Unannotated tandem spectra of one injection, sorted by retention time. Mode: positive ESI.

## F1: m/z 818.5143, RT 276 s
(343.9112 2576)
(359.9154 3752)
(360.8816 1797)
(361.9078 4409)
(417.6636 1760)
(417.9315 2347)
(418.8939 2844)
(419.8647 2222)
(434.9652 1919)
(435.9036 1970)
(436.9368 8706)
(437.9124 2678)
(648.1784 3486)
(649.1175 1685)
(666.1544 9053)
(667.1600 4771)
(684.2097 2776)
(724.1276 2200)
(725.1544 2097)
(742.2128 5640)
(743.1793 1785)
(782.2883 2461)
(783.2585 5088)
(799.2701 3113)
(800.2394 10000)
(801.2090 7607)
(801.3992 2913)
(802.2794 2288)

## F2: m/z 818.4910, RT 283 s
(383.8970 1070)
(416.7575 1074)
(420.0365 3772)
(436.8910 1996)
(445.4284 2798)
(452.8356 3167)
(454.9354 7417)
(455.8644 1476)
(506.0843 1055)
(541.7718 1519)
(633.0845 1243)
(666.2057 1989)
(684.1793 1169)
(742.2571 3037)
(751.2101 1575)
(755.0218 1515)
(780.5533 1173)
(781.1091 2751)
(781.3245 1327)
(781.8643 1752)
(782.2010 4814)
(783.2439 10000)
(783.9279 2152)
(784.2138 1769)
(798.7773 1028)
(799.2175 4570)
(799.8707 1356)
(801.2451 5273)

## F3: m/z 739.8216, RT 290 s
(447.9447 1365)
(541.0989 782)
(542.9637 10000)
(543.1459 2603)
(543.9233 2009)

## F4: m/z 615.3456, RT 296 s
(351.8883 933)
(379.9608 1026)
(380.9411 995)
(381.9387 10000)
(382.8884 3860)
(390.8702 878)
(391.8834 909)
(399.9305 1833)
(418.9889 1117)
(439.7876 809)
(441.8893 947)
(444.9893 938)
(451.8054 978)
(455.0050 850)
(457.0240 3821)
(457.9939 2869)
(473.9398 752)
(475.0494 1543)
(476.0024 1307)
(481.0387 667)
(567.1273 1669)
(579.0605 6406)
(580.1173 1074)
(585.0892 2710)
(586.1327 652)
(596.0671 671)
(597.1364 9927)
(598.0723 4626)

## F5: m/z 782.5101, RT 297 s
(301.8812 530)
(351.9522 1317)
(379.9832 1740)
(381.9521 5708)
(382.9399 1494)
(383.9729 1351)
(387.0327 2102)
(388.0390 643)
(399.9623 1824)
(400.9583 1026)
(415.9668 514)
(417.0510 2297)
(417.9673 1265)
(418.9859 1245)
(539.9819 898)
(556.0957 757)
(558.0469 10000)
(558.2704 548)
(559.0496 2559)
(586.1499 739)
(728.2471 511)
(746.2303 1660)
(747.2097 785)
(762.3033 2573)
(763.2672 1777)
(764.2847 5483)
(764.4956 609)
(765.2792 2859)

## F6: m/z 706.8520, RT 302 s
(380.2219 485)
(398.1432 3267)
(398.4126 344)
(399.1346 981)
(560.2755 10000)
(560.4838 788)
(561.2856 4619)
(562.3008 781)

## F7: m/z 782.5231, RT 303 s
(283.8343 1169)
(379.9044 922)
(382.9378 965)
(385.0350 919)
(386.9627 1637)
(400.8801 2317)
(402.9482 1061)
(416.8338 2164)
(417.0169 970)
(417.9245 1346)
(418.9665 2034)
(539.9266 1207)
(558.0580 4045)
(559.0161 3154)
(585.1110 1086)
(585.8608 1104)
(704.9637 1109)
(707.3408 1417)
(735.2280 1399)
(746.1406 1399)
(747.0425 1053)
(750.0500 1165)
(763.2960 6460)
(764.2718 10000)
(764.4985 1646)
(765.2252 8560)
(765.4405 1445)
(766.3049 1119)

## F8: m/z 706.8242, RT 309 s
(351.7725 447)
(380.1140 640)
(381.9124 1699)
(398.1314 5205)
(398.3604 681)
(399.1403 1912)
(401.8967 412)
(416.8346 563)
(418.9723 723)
(440.1530 604)
(546.9567 416)
(547.9521 584)
(560.2392 10000)
(560.4016 1061)
(560.5614 378)
(561.3044 6138)
(567.0638 601)
(589.8967 381)
(643.0847 473)
(662.0292 2710)
(663.1657 905)
(668.9578 493)
(670.0549 653)
(686.8699 421)
(687.1107 2018)
(688.0921 6973)
(689.0659 3521)
(690.1584 870)

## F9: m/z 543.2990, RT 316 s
(191.8345 349)
(216.9590 328)
(234.8858 326)
(278.8806 1113)
(324.8239 10000)
(325.8712 1326)
(326.8264 627)
(466.7417 445)
(496.8552 472)
(498.9776 998)
(499.9553 489)
(500.9357 312)
(524.8674 997)

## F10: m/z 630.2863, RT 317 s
(235.0218 833)
(286.9897 652)
(416.9489 740)
(433.0213 594)
(436.3966 640)
(438.8967 1144)
(470.7722 812)
(490.8655 954)
(526.3341 677)
(539.8972 543)
(543.5848 1570)
(567.9094 9702)
(568.8715 2717)
(569.0350 1444)
(569.9412 4155)
(585.0837 665)
(585.8949 5205)
(586.0119 560)
(586.9419 756)
(587.9279 739)
(593.9467 1677)
(595.9573 2192)
(598.9280 604)
(611.9153 10000)
(612.1821 1401)
(613.0098 4062)
(613.8509 5732)
(614.0262 3308)

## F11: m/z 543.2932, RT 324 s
(322.8971 1846)
(324.8237 10000)
(325.9285 7773)
(482.0835 794)
(509.0213 2339)
(515.9247 475)
(523.9276 2350)

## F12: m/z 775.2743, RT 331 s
(245.0089 400)
(336.9592 380)
(376.8657 400)
(391.3346 334)
(396.0860 497)
(398.9832 10000)
(399.1683 966)
(399.9965 1925)
(412.0219 464)
(418.7822 580)
(440.9304 591)
(442.2413 569)
(476.4284 410)
(549.0220 355)
(704.1785 371)
(713.0220 557)
(720.0583 674)
(721.0220 368)
(722.1819 388)
(740.3043 389)
(745.9626 729)
(755.2052 380)
(756.1807 1583)
(756.3138 335)
(757.0153 517)
(757.2223 634)
(758.1187 911)
(758.3309 746)

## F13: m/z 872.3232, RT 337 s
(508.9088 1925)
(557.9908 1120)
(569.8965 2218)
(570.8558 999)
(595.8869 1354)
(600.9878 974)
(625.8928 2720)
(626.9092 1164)
(764.0219 2200)
(765.0397 1655)
(766.0315 1450)
(774.9720 1503)
(782.0368 2812)
(791.9767 3579)
(792.9647 1506)
(807.9348 964)
(810.0574 3018)
(810.9995 3198)
(811.9603 932)
(825.9963 2076)
(827.0065 1653)
(827.9938 6987)
(828.9918 2344)
(830.0007 1384)
(835.9673 1949)
(854.0197 10000)
(854.9945 5718)
(856.0433 1801)

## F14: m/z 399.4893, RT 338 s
(177.0168 1848)
(229.1149 909)
(245.0277 10000)
(245.8343 590)
(246.0457 921)
(261.0374 3679)
(321.9278 756)
(326.9906 614)
(341.0837 606)
(353.3015 337)
(362.9823 1639)
(381.0842 629)
(383.0487 1208)

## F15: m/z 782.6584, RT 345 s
(400.9967 418)
(417.9153 351)
(418.9325 1005)
(557.9544 315)
(574.0785 475)
(628.1718 560)
(630.1483 10000)
(631.1110 4651)
(632.1815 965)
(648.1743 1926)
(649.1830 863)
(688.2480 1471)
(689.1777 414)
(690.3146 388)
(704.2578 475)
(706.2116 3379)
(707.2151 944)
(723.1825 513)
(762.2208 316)
(764.2666 1121)
(765.2863 408)

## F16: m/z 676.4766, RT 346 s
(359.8411 338)
(399.9186 559)
(400.9270 622)
(418.9406 500)
(451.7611 725)
(537.0533 303)
(599.9504 377)
(607.0581 307)
(616.9789 3352)
(618.0302 1460)
(622.0341 841)
(640.0767 875)
(641.1675 1245)
(656.9116 644)
(657.1998 370)
(658.0690 10000)
(658.4551 398)
(659.0327 3662)
(660.0269 1373)

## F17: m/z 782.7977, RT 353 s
(381.9493 746)
(382.9601 619)
(387.0677 604)
(399.9612 1785)
(400.9609 905)
(401.9605 1069)
(416.9881 442)
(417.9462 854)
(418.9312 1864)
(540.0048 1370)
(541.0260 526)
(558.0554 660)
(688.1306 747)
(689.2347 460)
(728.2827 777)
(729.2994 457)
(745.2696 532)
(746.2959 8306)
(746.5176 578)
(747.2560 4187)
(747.4588 449)
(748.2977 1234)
(762.3772 745)
(763.3362 1169)
(764.2967 10000)
(764.7134 505)
(765.2113 6323)
(766.2151 1265)

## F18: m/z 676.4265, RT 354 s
(228.9594 5425)
(229.8661 820)
(242.9282 6323)
(257.7403 1742)
(313.8333 1041)
(329.9279 1716)
(370.9596 1459)
(372.1782 3953)
(374.2721 2573)
(386.8344 3796)
(399.7779 1223)
(400.8953 1030)
(416.9280 1306)
(419.0214 730)
(419.4044 2410)
(419.9279 2462)
(451.7707 5312)
(462.0843 1078)
(535.9631 2028)
(561.0922 1006)
(595.9602 1247)
(623.0218 2368)
(631.9935 883)
(640.0841 1097)
(641.0834 688)
(658.0895 10000)
(659.0630 2927)
(660.1447 819)

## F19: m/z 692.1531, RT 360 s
(329.9752 499)
(355.9795 520)
(369.7992 878)
(371.8819 1071)
(382.8619 667)
(398.9148 1938)
(399.9093 2020)
(400.8920 1414)
(418.9056 2119)
(419.9297 665)
(421.9524 571)
(467.8163 2233)
(468.7917 1230)
(469.7963 759)
(517.0317 504)
(533.9313 654)
(633.0286 662)
(638.0593 1855)
(638.9873 762)
(655.0585 641)
(656.0966 1855)
(657.0818 479)
(657.9996 587)
(673.0396 5400)
(673.7334 537)
(674.0831 10000)
(674.2780 655)
(675.0837 3025)

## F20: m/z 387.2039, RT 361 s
(162.8476 1293)
(163.0447 574)
(163.8375 468)
(228.9779 10000)
(229.9870 2861)
(244.0216 531)
(244.9552 3982)
(246.1098 386)
(247.0727 3140)
(368.9344 2004)
(369.0461 546)

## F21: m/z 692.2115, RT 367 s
(326.9022 4026)
(343.1142 1133)
(344.1774 1388)
(369.8654 1345)
(372.8340 2152)
(375.0197 740)
(382.9893 733)
(399.8339 1648)
(417.8642 1052)
(444.3965 3237)
(455.9280 1715)
(465.7406 4402)
(467.7409 2316)
(486.0529 3965)
(530.9283 6558)
(585.3968 1899)
(599.9606 1875)
(602.0512 1093)
(612.0395 8086)
(615.4285 3110)
(622.9299 2158)
(630.0223 2786)
(636.9908 2729)
(641.0527 2534)
(649.3322 684)
(656.0825 1093)
(673.9716 5688)
(674.1873 10000)

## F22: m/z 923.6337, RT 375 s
(329.1006 1461)
(481.8638 1298)
(524.9416 4150)
(526.9213 1884)
(540.9832 2502)
(542.9747 7817)
(544.0142 2302)
(544.8529 1532)
(549.8967 1383)
(651.0487 1732)
(687.1133 2191)
(805.2389 1326)
(833.2311 2350)
(841.1166 1379)
(842.3405 1918)
(851.2578 3904)
(852.1400 3528)
(869.2684 8140)
(870.2968 5752)
(871.1167 1520)
(886.1313 1678)
(886.3719 1659)
(887.2402 8950)
(888.2501 4182)
(905.1246 8491)
(905.3203 10000)
(906.1819 5034)
(907.1682 1763)

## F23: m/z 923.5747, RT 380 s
(293.0534 1998)
(498.9266 1588)
(506.9210 1514)
(512.8972 1396)
(540.8930 1852)
(542.8085 3191)
(616.1158 1377)
(622.9600 1381)
(653.0533 1431)
(687.2722 1763)
(743.1564 1853)
(789.1473 1953)
(789.6058 2761)
(802.2726 1775)
(808.3143 2429)
(825.1682 2072)
(831.2119 1469)
(849.7724 1658)
(852.1709 2030)
(862.9907 1379)
(868.5898 1633)
(869.2017 7295)
(878.2713 3760)
(887.1682 6045)
(888.2117 2394)
(905.1210 10000)
(905.2795 4668)
(906.2529 8066)

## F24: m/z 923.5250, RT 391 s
(329.0232 1511)
(346.9711 1479)
(348.1312 587)
(512.9144 665)
(515.0240 872)
(540.9447 887)
(542.8826 1097)
(558.8912 806)
(687.1873 557)
(823.1530 615)
(833.1671 861)
(841.2120 1647)
(842.2502 681)
(851.2863 1102)
(852.2169 1471)
(859.2188 1239)
(869.1910 5371)
(869.5953 659)
(870.2075 2462)
(871.1939 603)
(877.2130 10000)
(877.4999 721)
(878.1688 4595)
(887.2209 7188)
(888.2374 2457)
(904.2192 1057)
(905.2500 7310)
(906.2330 3403)

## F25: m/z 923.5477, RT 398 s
(291.1294 1191)
(329.0473 1840)
(496.8805 1580)
(514.8644 3286)
(541.9114 1283)
(558.9384 1117)
(806.2291 1106)
(823.2476 3723)
(825.2401 1392)
(826.1245 1434)
(833.0278 1075)
(841.1266 1812)
(841.3652 1433)
(842.1532 1429)
(843.3080 1549)
(844.2449 1455)
(859.1867 3623)
(861.2269 3457)
(869.2366 4915)
(870.1546 3306)
(877.2438 3955)
(878.0875 1467)
(887.2065 10000)
(888.1655 4360)
(904.2563 1522)
(905.2168 9155)
(906.1702 4717)
(907.2900 1744)

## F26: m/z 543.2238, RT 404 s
(174.9702 1252)
(202.8747 1731)
(203.9165 880)
(217.8898 534)
(244.9225 7065)
(245.8452 767)
(256.9905 400)
(296.8390 2129)
(298.8301 6958)
(299.8867 868)
(324.7072 944)
(353.8027 371)
(368.8655 479)
(452.7717 354)
(468.9087 3406)
(469.9350 1257)
(484.0844 468)
(496.9065 3264)
(497.7956 1521)
(506.7662 553)
(507.9519 524)
(511.9593 323)
(514.8749 1608)
(515.0583 560)
(515.9155 1792)
(524.8665 10000)
(525.8899 2361)
(527.8966 309)

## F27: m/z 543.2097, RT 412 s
(202.9865 4019)
(203.8651 1145)
(244.7654 4338)
(245.9579 2058)
(256.1786 2798)
(296.9514 386)
(298.8730 2957)
(324.7989 1243)
(366.8967 3357)
(369.0223 7188)
(448.9594 4724)
(469.8329 1995)
(483.9279 2280)
(510.8296 798)
(523.1466 7041)
(524.8345 5801)
(525.0355 1117)
(525.2456 3904)
(525.8990 10000)
(526.8968 6440)

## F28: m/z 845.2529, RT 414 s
(321.8967 378)
(337.9593 503)
(434.9477 454)
(497.9308 460)
(524.8878 856)
(558.2456 381)
(603.8969 357)
(620.8342 371)
(626.9625 10000)
(627.8918 2966)
(710.0220 388)
(732.3937 428)
(762.2727 400)
(764.1032 947)
(780.3502 413)
(780.9702 556)
(781.2097 862)
(782.2448 707)
(783.3312 426)
(798.9915 681)
(800.5555 491)
(802.0496 1069)
(817.0984 742)
(825.7703 472)
(826.1642 539)
(827.0721 2593)
(828.0999 2064)
(829.0140 463)

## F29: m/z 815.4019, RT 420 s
(324.8637 7588)
(325.9488 1346)
(447.8860 1200)
(449.0033 3025)
(596.9106 4470)
(598.9465 1381)
(615.4920 1616)
(617.0631 2240)
(617.4033 1302)
(617.9778 1356)
(751.3691 2308)
(752.0342 1290)
(753.4039 1385)
(769.0949 1809)
(771.1573 2126)
(771.9955 1105)
(779.1954 2297)
(785.9681 1140)
(787.0131 10000)
(788.0498 3540)
(789.0960 1298)
(796.1399 3730)
(796.3814 2087)
(797.0344 5010)
(797.2768 2573)
(797.4498 1420)
(798.2515 1738)
(798.4358 1067)

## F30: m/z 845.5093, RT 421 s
(478.9459 1523)
(542.8959 743)
(552.9457 2430)
(581.9908 764)
(594.9912 707)
(626.9821 3179)
(627.9427 840)
(628.8403 1046)
(640.0844 658)
(736.0664 663)
(739.0297 926)
(755.0787 644)
(772.9792 834)
(782.9947 1877)
(790.1014 670)
(800.0674 833)
(801.0300 3650)
(802.0379 747)
(808.2757 1788)
(809.0424 681)
(809.4207 780)
(810.4199 681)
(817.1021 822)
(826.1182 952)
(827.0449 10000)
(827.4301 1002)
(828.0530 4963)
(829.0352 3618)

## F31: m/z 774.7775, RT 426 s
(273.9349 380)
(274.9319 708)
(352.9492 389)
(395.8984 1736)
(396.8908 650)
(413.9067 688)
(414.8796 580)
(432.9272 334)
(434.2706 388)
(435.3872 324)
(535.9769 409)
(553.9961 7124)
(554.9951 2773)
(555.9185 341)
(634.1381 770)
(635.1194 846)
(636.1801 323)
(738.1465 1154)
(739.1535 413)
(755.3066 549)
(756.2507 10000)
(757.2330 6689)
(758.2632 2053)

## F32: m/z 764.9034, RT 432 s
(276.9589 2014)
(278.9608 5020)
(304.8877 998)
(370.9375 1647)
(372.9746 2272)
(374.9088 1061)
(384.9580 1559)
(397.9353 1559)
(398.9358 1459)
(400.9282 1714)
(402.9473 4060)
(415.9283 1236)
(416.9166 5737)
(417.9184 2078)
(418.9348 10000)
(419.9859 1254)
(439.6719 1315)
(540.0212 977)
(556.0264 5820)
(557.0043 2747)
(622.1534 1219)
(623.1729 895)
(726.2426 3547)
(727.2466 3569)
(744.2902 8530)
(745.2430 7998)
(746.2355 2244)
(747.2429 1004)

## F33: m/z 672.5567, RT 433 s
(242.9593 734)
(363.8806 403)
(381.9180 691)
(382.8992 503)
(399.9684 576)
(400.9131 989)
(444.5234 335)
(465.8164 5591)
(466.7995 1080)
(531.9648 470)
(532.9915 406)
(636.0833 10000)
(637.0905 4556)
(638.0942 1615)
(654.0640 2935)
(655.1317 1422)
(656.1757 654)

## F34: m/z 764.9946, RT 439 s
(347.8643 637)
(371.0287 1208)
(372.9280 511)
(383.1198 997)
(384.9209 872)
(398.0208 652)
(398.9523 542)
(400.9232 1603)
(402.9828 2227)
(405.0125 965)
(416.8791 651)
(417.8255 576)
(418.9519 3247)
(419.8971 758)
(473.9844 10000)
(474.9527 1598)
(475.1208 515)
(476.0054 6587)
(540.8403 645)
(568.1229 1141)
(596.1176 649)
(729.4242 517)
(745.2650 2815)
(746.2588 9429)
(746.6948 798)
(747.2361 5210)
(748.1339 1936)
(748.2983 618)

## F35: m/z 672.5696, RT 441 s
(264.9908 900)
(294.1181 798)
(365.8036 1288)
(368.9589 983)
(370.9996 1157)
(371.1464 1124)
(372.0113 1697)
(405.2724 1899)
(426.1158 1880)
(449.9594 1312)
(465.8590 5991)
(466.7408 3152)
(514.2714 978)
(533.9178 2585)
(537.4902 862)
(593.9597 1608)
(611.0568 1024)
(612.1179 879)
(620.0881 887)
(627.2097 2173)
(634.9919 2037)
(636.0789 10000)
(645.3345 1764)
(653.0098 1295)
(654.1195 1351)
(654.2758 1796)
(655.1127 6958)
(656.1270 4497)

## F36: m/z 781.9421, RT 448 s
(223.0220 1608)
(289.8963 1570)
(324.8655 2563)
(352.1154 1931)
(388.8815 4185)
(389.9591 1438)
(390.9252 1823)
(406.4288 2297)
(416.9980 1799)
(418.9383 3545)
(419.9300 10000)
(420.9370 3994)
(487.0864 2006)
(572.8345 2015)
(573.1534 1616)
(694.7408 1929)
(699.2445 2124)
(700.8965 2446)
(717.1813 3103)
(744.1826 1541)
(746.2405 1696)
(748.2316 5298)
(749.1770 4424)
(751.0562 2203)
(751.2489 2216)
(762.1035 2305)
(763.2886 4238)
(764.1508 2092)

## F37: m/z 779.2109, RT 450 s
(251.7406 1182)
(309.8657 952)
(320.8655 1438)
(343.9279 747)
(344.9734 795)
(367.8708 662)
(371.8047 770)
(382.8851 1284)
(386.9013 1758)
(398.8345 1438)
(406.9592 817)
(417.0867 652)
(418.9925 10000)
(420.0806 3103)
(440.9597 751)
(442.9762 1019)
(472.0218 1519)
(487.0804 1346)
(487.9312 8662)
(488.9396 1807)
(555.8658 1201)
(569.0529 726)
(697.0574 962)
(698.2227 754)
(702.2098 1093)
(759.9969 687)
(761.2380 3174)
(762.1506 2123)

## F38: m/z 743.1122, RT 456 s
(383.0181 10000)
(384.0589 1992)
(398.9870 1796)
(399.9708 428)

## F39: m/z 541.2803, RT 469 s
(469.8495 366)
(470.8345 343)
(472.8654 407)
(479.7856 387)
(484.8593 2135)
(491.8342 326)
(497.8109 479)
(498.8481 10000)
(499.8591 3003)
(510.8344 584)
(512.8944 6865)
(513.8037 1609)
(514.0463 529)
(514.8997 815)
(525.7904 1183)
(526.8253 748)

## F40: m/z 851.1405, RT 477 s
(436.9376 10000)
(437.9726 1146)
(484.0532 616)
(487.1469 439)
(816.0162 316)
(817.1819 617)
(818.1253 607)
(832.0353 607)
(833.0500 3337)
(833.3143 396)
(833.9125 347)
(834.1220 1453)

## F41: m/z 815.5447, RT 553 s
(505.9891 2402)
(506.9556 1108)
(508.9218 469)
(523.9651 5396)
(524.9165 1240)
(525.9594 446)
(526.9592 308)
(623.8384 308)
(778.0109 577)
(779.1826 1611)
(780.0805 631)
(795.9365 414)
(796.1919 1665)
(797.0807 10000)
(797.6046 506)
(798.0963 9336)
(799.0652 3066)
(799.6811 401)
(800.0219 379)
(801.3044 315)

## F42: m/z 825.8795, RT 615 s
(296.9907 5727)
(307.2401 4779)
(323.1157 6284)
(366.9272 2516)
(403.1682 7145)
(423.0528 4500)
(455.1159 7080)
(479.9594 4605)
(480.8280 8935)
(483.0394 3402)
(580.4275 2826)
(656.2718 7367)
(664.3341 9808)
(695.5829 2763)
(729.1152 2958)
(743.3226 5102)
(747.2560 10000)
(755.7422 8504)
(761.9911 7181)
(763.4046 4488)
(778.2419 5323)
(780.0525 3896)
(781.6451 2593)
(781.9943 8785)
(789.3597 5081)
(806.7723 2976)
(807.5015 8857)
(808.2087 5996)

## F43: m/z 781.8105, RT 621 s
(267.9289 4217)
(330.8971 1893)
(367.0217 2267)
(380.1779 2009)
(387.0531 2506)
(403.9846 3145)
(458.0842 3362)
(525.2412 2228)
(526.1157 3853)
(554.1466 2131)
(635.9985 5298)
(643.2407 6147)
(657.1161 2915)
(698.9911 5415)
(699.4233 10000)
(701.5223 3421)
(714.2596 2801)
(720.7407 4915)
(723.8677 6312)
(734.1130 2708)
(734.9518 1938)
(735.1193 2311)
(737.1782 2357)
(745.5225 2610)
(751.0228 3864)
(763.2468 3346)
(763.4313 1926)
(765.9637 1854)

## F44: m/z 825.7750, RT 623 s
(279.1780 7351)
(337.9282 2938)
(366.8970 4881)
(371.9594 6327)
(425.8973 3612)
(481.1154 6777)
(532.1466 3956)
(543.2094 3995)
(575.3345 4177)
(604.0847 3311)
(627.3346 3450)
(628.0548 4152)
(641.3026 4044)
(701.4593 5839)
(710.8053 6147)
(723.4595 10000)
(761.4596 7486)
(762.1130 5123)
(762.4937 4111)
(764.5841 5594)
(778.0505 3866)
(788.4902 3659)
(789.3653 4333)
(792.0213 5020)
(795.1478 2785)
(806.1703 4697)
(807.0974 6429)
(811.9910 5500)

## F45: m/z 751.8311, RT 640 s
(354.9597 587)
(439.1155 504)
(468.1156 717)
(569.0254 731)
(569.3123 4250)
(570.2069 1648)
(571.4597 693)
(611.3033 788)
(645.2401 334)
(649.1159 565)
(665.3965 374)
(670.9917 384)
(709.2899 10000)
(710.2880 2526)
(711.3208 3747)
(712.2098 705)
(712.5281 450)
(719.1473 661)
(721.4631 583)
(734.1365 759)

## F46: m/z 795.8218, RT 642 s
(418.8341 2023)
(429.5220 6111)
(430.8449 7666)
(467.9597 3327)
(484.0441 3156)
(499.8955 1414)
(523.1466 2658)
(528.2402 2288)
(575.3969 2163)
(613.2577 6187)
(614.3337 2137)
(634.9285 4086)
(661.2077 1481)
(678.2412 2163)
(684.8969 3846)
(706.2769 4957)
(709.3348 1783)
(712.5239 2590)
(713.2617 4076)
(715.0256 1920)
(715.6597 4037)
(749.2091 5299)
(750.4906 1709)
(753.3030 1898)
(754.1175 1677)
(755.2405 2615)
(777.2623 10000)
(778.4911 3800)

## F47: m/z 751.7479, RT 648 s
(369.9582 340)
(383.9910 359)
(384.9598 383)
(392.1782 548)
(413.9269 390)
(456.1783 1410)
(477.1153 474)
(481.0223 591)
(489.3034 861)
(564.3033 1635)
(608.4261 322)
(631.3383 411)
(664.1786 776)
(671.2714 1212)
(675.3660 447)
(679.4055 712)
(679.9902 702)
(680.2819 370)
(703.3035 546)
(709.2328 9814)
(709.4608 1274)
(710.2728 9331)
(711.3728 10000)
(712.4282 534)
(714.1144 342)
(733.2103 423)

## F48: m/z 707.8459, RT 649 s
(231.8033 4809)
(285.8031 6198)
(298.8655 2474)
(303.8967 7492)
(309.0528 806)
(329.0530 5820)
(348.8344 1750)
(388.8658 4467)
(446.9289 2373)
(488.0838 2878)
(500.2082 2241)
(501.0771 7958)
(521.0535 3475)
(525.1724 9889)
(526.0851 3225)
(530.1780 1524)
(534.8651 2910)
(627.2403 3449)
(655.3351 3613)
(663.3021 3268)
(674.3660 3931)
(677.0846 10000)
(688.2970 697)
(690.1488 3276)
(690.5436 3646)
(690.6792 2675)
(691.5846 5856)
(693.2055 3740)

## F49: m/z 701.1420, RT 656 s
(646.4928 965)
(647.5602 1090)
(664.5452 1228)
(665.5930 1309)
(681.8621 812)
(682.5915 10000)
(683.5510 3181)
(683.7196 948)
(684.5505 1333)

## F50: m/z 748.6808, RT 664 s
(337.1085 1467)
(338.1397 356)
(383.9671 544)
(411.9595 2717)
(412.9341 423)
(730.3423 10000)
(731.3221 4058)
(732.3102 996)

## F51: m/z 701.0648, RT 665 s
(646.5814 678)
(664.5970 1284)
(665.6375 321)
(682.1606 420)
(682.6047 10000)
(683.5613 4028)
(684.6019 558)

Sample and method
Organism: Fungi
Instrument: amaZon X
Preparation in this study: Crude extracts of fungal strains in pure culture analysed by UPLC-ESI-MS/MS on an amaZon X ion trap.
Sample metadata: method: UPLC-ESI-MS/MS, amaZon X; material: crude extract of pure fungal culture; setting: root endosphere isolate
Project: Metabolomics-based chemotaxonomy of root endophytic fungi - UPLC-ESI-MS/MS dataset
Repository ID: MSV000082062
